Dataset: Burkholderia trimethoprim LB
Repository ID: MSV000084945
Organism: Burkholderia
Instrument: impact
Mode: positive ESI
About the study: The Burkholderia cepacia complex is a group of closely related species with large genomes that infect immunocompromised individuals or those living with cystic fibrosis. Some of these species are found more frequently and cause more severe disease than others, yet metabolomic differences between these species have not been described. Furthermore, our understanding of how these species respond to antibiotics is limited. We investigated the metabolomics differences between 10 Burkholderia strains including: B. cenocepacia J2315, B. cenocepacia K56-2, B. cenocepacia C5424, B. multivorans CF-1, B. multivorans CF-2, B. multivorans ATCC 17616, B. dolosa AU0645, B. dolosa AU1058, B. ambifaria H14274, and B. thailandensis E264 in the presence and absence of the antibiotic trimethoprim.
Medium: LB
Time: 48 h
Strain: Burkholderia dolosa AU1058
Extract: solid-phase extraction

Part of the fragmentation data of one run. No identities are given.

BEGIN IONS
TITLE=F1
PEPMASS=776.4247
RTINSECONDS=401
70.0643 16
86.0961 7
101.0708 5
169.1343 5
183.1496 8
197.1287 8
211.1448 7
215.1401 15
217.1346 9
229.1541 19
230.1144 18
244.1309 13
245.1144 100
246.1176 11
296.1977 8
331.1617 11
337.2242 10
342.1813 5
365.2194 10
530.2991 19
531.2997 7
583.3237 12
626.3505 5
725.4197 32
726.4261 12
774.4138 36
774.8875 23
776.4233 61
END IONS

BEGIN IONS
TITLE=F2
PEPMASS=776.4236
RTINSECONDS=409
70.0643 8
197.1292 7
230.1141 16
245.1143 100
246.1174 13
296.1979 11
331.1619 11
342.1822 6
355.1632 5
395.2654 6
455.2652 7
530.2994 5
583.3248 13
584.3294 4
626.3508 5
725.4182 31
726.4230 12
774.4185 6
776.4241 34
END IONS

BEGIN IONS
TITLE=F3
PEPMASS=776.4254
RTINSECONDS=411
70.0643 8
197.1293 6
215.1401 6
230.1144 16
245.1143 100
246.1177 10
296.1981 10
331.1626 9
342.1826 6
355.1618 5
395.2658 6
397.2467 4
455.2658 7
530.2987 4
583.3251 12
584.3287 5
626.3514 6
725.4191 28
726.4212 11
774.4196 7
776.4244 31
END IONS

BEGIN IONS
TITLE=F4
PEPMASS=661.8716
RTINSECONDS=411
70.0642 12
86.0964 8
197.1300 4
229.1555 5
245.1143 100
246.1175 12
298.1774 8
342.1828 5
397.2464 9
496.3134 13
661.8708 21
END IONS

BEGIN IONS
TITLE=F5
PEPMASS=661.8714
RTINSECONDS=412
70.0640 15
86.0961 11
101.0717 5
120.0817 4
169.1352 9
185.1658 5
197.1299 6
213.1609 5
229.1556 18
244.1301 5
245.1144 100
246.1180 12
298.1767 10
342.1831 5
397.2467 9
455.2661 5
496.3142 13
583.3228 4
661.8706 22
END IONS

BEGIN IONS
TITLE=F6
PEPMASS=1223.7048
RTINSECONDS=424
197.1289 2
199.1458 2
298.2115 3
342.1811 7
343.1841 2
344.1821 6
395.2645 3
454.2293 2
455.2635 7
456.2672 2
472.2393 6
472.2878 2
554.3331 2
583.3223 17
584.3246 6
585.3256 2
639.3820 3
682.3889 3
752.4663 5
753.4704 3
880.5260 14
881.5267 8
882.5333 2
926.4940 26
927.4979 13
928.4987 4
1025.5618 3
1223.7004 100
END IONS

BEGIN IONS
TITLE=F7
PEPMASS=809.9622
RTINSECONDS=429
70.0643 4
215.1400 8
229.1550 9
255.1136 7
263.1399 20
283.1078 4
360.1925 100
361.1963 22
459.2642 4
511.2546 5
809.9621 23
END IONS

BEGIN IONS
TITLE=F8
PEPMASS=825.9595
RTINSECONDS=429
70.0643 12
197.1290 9
199.1082 9
227.1038 32
229.1187 8
229.1562 14
230.1149 35
244.1298 9
245.1235 8
247.1301 9
296.1979 17
331.1624 15
342.1820 8
344.1829 100
345.1862 18
395.2666 10
397.2464 5
455.2679 9
496.3121 6
583.3250 22
584.3276 9
626.3505 11
707.4098 10
725.4200 60
726.4219 23
823.4330 8
824.4238 9
825.9571 90
END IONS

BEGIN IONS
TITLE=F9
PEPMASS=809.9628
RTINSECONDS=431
70.0641 5
200.1405 4
215.1398 6
229.1550 8
255.1142 7
263.1396 19
283.1087 5
360.1924 100
361.1956 20
511.2544 6
809.9617 22
END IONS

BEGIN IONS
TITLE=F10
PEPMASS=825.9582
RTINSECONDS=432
70.0645 6
197.1295 8
199.1088 10
227.1034 31
229.1187 7
229.1563 5
230.1151 23
247.1299 6
296.1980 18
298.1767 6
331.1623 17
342.1823 7
344.1823 100
345.1860 17
395.2663 11
397.2458 7
430.2299 7
455.2661 9
496.3121 5
583.3249 26
584.3275 8
626.3508 12
707.4107 7
708.4088 5
725.4180 60
726.4216 24
727.4256 5
825.9574 82
END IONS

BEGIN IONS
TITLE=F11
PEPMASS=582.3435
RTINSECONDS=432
70.0642 15
127.0867 5
147.0773 18
155.0824 10
183.1500 9
211.1450 12
227.1038 5
244.1301 100
245.1326 16
310.2128 8
440.2500 4
553.3333 12
582.3441 8
END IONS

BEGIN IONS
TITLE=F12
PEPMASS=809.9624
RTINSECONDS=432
229.1557 4
263.1400 21
360.1924 100
361.1960 22
459.2609 4
809.9626 19
END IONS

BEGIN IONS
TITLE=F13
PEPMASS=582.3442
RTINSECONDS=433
70.0641 19
86.0961 5
127.0866 6
130.0503 5
147.0768 21
155.0822 11
183.1502 10
211.1446 13
227.1037 6
229.1551 4
244.1297 100
245.1320 17
302.1526 4
310.2131 9
440.2509 6
553.3329 11
582.3430 8
END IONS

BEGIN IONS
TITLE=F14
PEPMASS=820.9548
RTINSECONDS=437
70.0645 8
183.1499 3
197.1276 3
200.1403 28
201.1425 4
211.1452 3
228.1352 9
229.1542 9
230.1147 5
244.1300 5
245.1136 8
263.1400 17
308.1971 3
325.1887 3
337.2239 7
344.1836 3
360.1917 66
361.1941 13
365.2180 7
429.2152 4
457.2099 5
707.3895 28
707.8906 21
708.3907 9
708.8920 4
793.4252 6
818.4490 4
820.9538 100
END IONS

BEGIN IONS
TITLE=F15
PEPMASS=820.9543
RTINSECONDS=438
70.0640 7
86.0960 4
183.1495 3
200.1400 24
211.1444 4
228.1353 11
229.1558 10
230.1157 11
244.1296 4
245.1141 8
263.1396 16
337.2234 6
360.1920 68
361.1957 16
365.2176 7
382.1733 3
457.2073 6
577.2990 3
707.3889 24
707.8909 20
708.3914 8
708.8914 3
793.4241 6
809.9603 3
818.4492 5
818.9044 4
819.4127 4
820.9527 100
END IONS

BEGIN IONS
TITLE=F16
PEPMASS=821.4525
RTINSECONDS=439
70.0646 6
183.1502 4
200.1405 19
201.1460 3
228.1348 7
229.1556 13
230.1144 7
245.1139 10
263.1398 16
308.1995 3
325.1881 3
337.2238 8
344.1807 3
360.1925 54
361.1956 11
365.2202 8
429.2123 4
457.2080 7
577.2981 3
707.3899 21
707.8929 18
708.3939 7
708.8990 4
793.4298 7
818.4427 5
819.4044 3
819.9027 3
821.4517 100
END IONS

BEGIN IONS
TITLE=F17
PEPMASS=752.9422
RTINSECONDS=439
70.0640 12
72.0803 5
183.1494 6
211.1449 5
229.1560 13
263.1396 29
264.1435 5
360.1921 100
361.1959 19
459.2615 5
751.3962 7
752.9396 20
END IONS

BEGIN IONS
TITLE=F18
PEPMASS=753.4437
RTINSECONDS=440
70.0644 12
183.1515 5
211.1462 8
217.1358 4
229.1557 18
230.1134 5
245.1175 4
263.1412 29
264.1425 4
360.1934 100
361.1956 20
753.4408 17
END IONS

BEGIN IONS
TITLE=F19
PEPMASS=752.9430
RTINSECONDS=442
70.0644 18
86.0958 6
183.1500 6
211.1451 8
215.1401 4
229.1566 20
230.1159 6
244.1290 6
245.1180 7
263.1405 31
264.1420 5
360.1929 100
361.1955 22
751.4095 7
752.9429 21
END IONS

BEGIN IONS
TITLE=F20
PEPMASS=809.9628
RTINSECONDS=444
200.1401 5
263.1397 23
360.1920 100
361.1953 21
807.4398 4
809.9610 16
END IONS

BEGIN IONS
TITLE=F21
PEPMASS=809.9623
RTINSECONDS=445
70.0644 4
200.1403 5
263.1395 26
264.1426 4
360.1919 100
361.1962 23
807.4389 6
807.9425 4
809.9597 17
END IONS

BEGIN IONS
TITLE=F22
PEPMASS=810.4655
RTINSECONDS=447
70.0644 5
228.1360 4
229.1553 5
245.1143 4
263.1394 23
360.1923 100
361.1957 22
459.2588 5
807.4416 7
807.9449 8
808.4410 4
810.4615 19
END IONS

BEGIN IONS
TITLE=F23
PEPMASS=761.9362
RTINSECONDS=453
70.0645 25
86.0957 8
147.0779 13
169.1347 10
183.1513 8
185.1662 7
197.1291 13
211.1457 12
217.1337 7
226.1200 9
227.1018 7
229.1560 59
230.1608 8
244.1299 100
245.1175 23
263.1405 7
286.1780 11
310.2143 9
321.1562 13
325.1881 14
383.2298 44
384.2351 9
434.2426 9
733.4586 13
759.4370 16
760.3892 7
760.4360 13
761.9349 79
END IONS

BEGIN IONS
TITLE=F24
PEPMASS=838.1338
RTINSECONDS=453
70.0640 7
226.1200 5
229.1567 5
245.1140 100
246.1166 11
340.1626 5
342.1820 6
453.2470 6
455.2658 5
583.3245 11
584.3260 4
653.3618 10
827.4288 8
828.4308 4
836.4727 6
838.1334 52
END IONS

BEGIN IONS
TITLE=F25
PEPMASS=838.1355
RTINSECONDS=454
70.0644 7
86.0961 4
226.1204 5
229.1565 5
245.1139 100
246.1173 11
340.1619 7
342.1820 8
453.2466 7
455.2658 6
583.3223 10
584.3286 4
653.3625 11
654.3617 5
827.4283 6
838.1324 55
END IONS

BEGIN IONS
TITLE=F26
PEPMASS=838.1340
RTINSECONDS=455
70.0644 7
226.1189 5
245.1141 100
246.1173 12
340.1612 7
342.1813 6
453.2472 7
455.2660 5
583.3234 11
584.3284 4
653.3594 12
827.4273 6
838.1331 51
END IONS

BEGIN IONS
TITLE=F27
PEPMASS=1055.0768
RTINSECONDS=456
200.1396 8
228.1359 8
230.1137 1
245.1143 25
246.1183 3
308.1986 3
325.1875 3
344.1808 1
355.1617 2
356.1427 1
373.1744 3
409.2444 1
583.3245 2
818.9554 2
819.4586 2
827.4263 3
941.0075 17
941.5089 17
942.0118 8
942.5161 4
943.0206 1
1043.5814 4
1044.0878 5
1044.5844 3
1045.0862 2
1055.0763 100
END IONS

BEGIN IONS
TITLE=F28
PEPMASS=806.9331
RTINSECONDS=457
70.0643 13
155.0820 4
183.1504 5
213.0880 7
229.1550 5
230.1138 100
231.1166 10
245.1166 5
337.2232 6
365.2193 6
594.3247 6
611.3542 7
806.9338 34
END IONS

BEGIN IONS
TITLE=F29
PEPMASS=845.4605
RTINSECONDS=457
70.0642 9
101.0707 5
173.1286 6
197.1291 5
226.1203 10
229.1564 8
230.1142 5
245.1139 100
246.1164 11
296.1970 5
340.1624 16
342.1809 5
425.2488 4
453.2439 11
583.3216 7
653.3615 8
838.1329 4
843.4007 53
845.4597 97
END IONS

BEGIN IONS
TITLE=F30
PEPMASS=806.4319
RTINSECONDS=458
70.0639 11
183.1491 6
213.0875 8
229.1546 8
230.1139 100
231.1166 9
245.1223 6
337.2224 6
365.2175 7
594.3232 6
611.3524 7
806.4296 37
END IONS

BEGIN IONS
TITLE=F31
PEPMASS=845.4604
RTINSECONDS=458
70.0644 9
173.1284 6
197.1298 5
226.1197 7
229.1543 4
230.1144 5
245.1140 100
246.1178 11
340.1624 10
342.1805 5
344.1830 5
453.2452 9
583.3245 5
653.3611 6
843.4001 19
845.4611 87
END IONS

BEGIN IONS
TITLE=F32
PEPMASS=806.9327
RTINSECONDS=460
70.0643 16
183.1497 5
213.0864 5
215.1402 7
229.1544 14
230.1145 100
231.1177 13
244.1290 5
245.1158 11
337.2258 5
365.2196 7
611.3516 10
805.4166 9
806.9322 41
END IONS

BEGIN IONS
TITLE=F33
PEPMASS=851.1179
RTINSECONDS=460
70.0642 18
101.0705 6
173.1286 12
201.1251 6
226.1184 17
229.1553 12
230.1148 5
245.1144 66
340.1620 31
425.2518 8
453.2473 13
784.4144 8
848.9951 10
851.1169 100
END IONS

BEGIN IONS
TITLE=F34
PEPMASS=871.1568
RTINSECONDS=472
70.0638 6
101.0706 4
199.1091 8
226.1190 7
227.1028 25
229.1174 7
245.1167 5
247.1292 5
296.1956 6
340.1608 11
342.1808 9
344.1813 100
345.1841 16
453.2454 13
454.2390 5
455.2647 9
583.3224 20
584.3235 7
638.3502 5
653.3599 18
654.3630 6
842.9816 7
843.4849 5
871.1537 94
END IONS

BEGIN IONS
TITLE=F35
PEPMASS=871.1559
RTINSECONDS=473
70.0640 5
197.1295 4
199.1079 8
226.1187 6
227.1030 27
228.1066 4
229.1192 6
245.1153 4
247.1288 5
296.1956 6
326.1716 4
340.1610 11
342.1818 10
344.1811 100
345.1851 17
453.2452 12
454.2398 5
455.2638 8
472.2924 4
583.3235 17
584.3259 8
638.3510 6
653.3596 16
654.3648 7
842.9835 7
843.4844 5
871.1546 100
END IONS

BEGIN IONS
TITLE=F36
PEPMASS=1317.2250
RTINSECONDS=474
344.1815 8
345.1824 2
453.2458 2
653.3596 6
654.3607 2
675.3425 2
926.4917 3
1145.1349 2
1216.6648 3
1217.1534 3
1217.6663 3
1305.7294 3
1306.2343 5
1306.7284 5
1317.2229 100
END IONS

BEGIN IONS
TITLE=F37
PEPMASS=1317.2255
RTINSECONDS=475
344.1816 11
345.1847 2
472.2404 2
583.3257 2
653.3640 5
675.3401 2
926.4979 4
1216.6594 3
1217.1707 4
1217.6699 3
1305.7338 2
1306.2360 5
1317.2263 100
END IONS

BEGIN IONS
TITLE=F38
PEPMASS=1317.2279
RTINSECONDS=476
344.1823 9
653.3608 6
675.3431 3
1306.2317 3
1306.7412 4
1317.2256 100
END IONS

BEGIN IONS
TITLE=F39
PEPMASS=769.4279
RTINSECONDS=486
70.0641 12
86.0966 6
101.0714 4
183.1504 5
227.1044 7
228.1356 5
229.1552 5
230.1169 5
245.1147 100
246.1180 14
310.2134 5
344.1828 9
455.2674 6
583.3252 10
710.4207 13
711.4272 8
766.7751 5
767.1087 9
767.4362 12
767.7783 5
769.4288 29
END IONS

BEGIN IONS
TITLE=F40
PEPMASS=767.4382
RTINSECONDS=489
70.0640 11
86.0961 8
211.1452 6
227.1034 4
229.1557 8
245.1145 100
246.1171 10
342.1833 4
344.1834 4
583.3243 7
611.3534 5
710.4219 15
711.4256 5
767.4333 10
END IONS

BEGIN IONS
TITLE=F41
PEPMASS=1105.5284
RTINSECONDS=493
344.1825 3
1105.5323 100
END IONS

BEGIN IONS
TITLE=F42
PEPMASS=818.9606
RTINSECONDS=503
70.0644 12
86.0954 5
101.0705 5
155.0824 6
183.1497 6
199.1096 15
211.1439 8
227.1035 35
229.1181 8
229.1561 10
245.1150 7
247.1295 7
302.1504 7
310.2127 10
344.1823 100
345.1862 20
360.1962 5
583.3217 10
611.3575 9
710.4218 35
711.4276 15
818.9606 66
END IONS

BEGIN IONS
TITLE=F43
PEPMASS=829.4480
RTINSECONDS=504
70.0642 9
120.0809 8
127.0869 8
155.0820 25
183.1495 9
211.1458 14
227.1028 10
229.1553 8
245.1155 7
302.1513 7
310.2146 14
344.1836 23
829.4492 100
END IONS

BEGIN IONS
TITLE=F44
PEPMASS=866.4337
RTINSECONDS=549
86.0971 4
120.0819 5
156.0778 8
161.0933 4
171.0779 8
189.0890 4
191.1181 5
219.1141 5
233.1657 4
242.1143 22
243.1117 4
260.1240 22
261.1284 4
306.1463 4
314.1471 9
379.1980 10
407.1930 14
427.2310 6
866.4327 100
END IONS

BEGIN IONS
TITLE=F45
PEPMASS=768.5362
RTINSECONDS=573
376.2592 45
377.2626 11
393.2856 16
394.2874 4
398.2409 100
END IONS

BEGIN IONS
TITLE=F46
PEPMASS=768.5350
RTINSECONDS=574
376.2590 43
377.2623 10
393.2853 16
394.2869 4
395.2321 6
398.2408 100
582.8564 4
END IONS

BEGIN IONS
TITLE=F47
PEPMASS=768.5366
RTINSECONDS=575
376.2590 43
377.2624 9
393.2857 17
394.2873 5
395.2324 7
398.2410 100
582.8567 5
END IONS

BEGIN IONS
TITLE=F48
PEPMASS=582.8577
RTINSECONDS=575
376.2588 5
395.2326 100
395.7345 50
396.2361 14
404.2384 50
404.7399 24
405.2402 6
582.8557 60
END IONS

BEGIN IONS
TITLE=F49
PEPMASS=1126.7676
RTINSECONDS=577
376.2588 100
377.2617 19
751.5070 24
752.5109 12
END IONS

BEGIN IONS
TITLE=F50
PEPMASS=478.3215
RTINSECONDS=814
434.2598 11
478.3218 100
END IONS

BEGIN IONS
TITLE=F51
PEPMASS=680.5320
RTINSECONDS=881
231.1441 10
350.2588 52
350.7607 22
351.2617 6
353.2669 100
354.2707 17
515.3964 24
515.8981 16
516.4001 6
END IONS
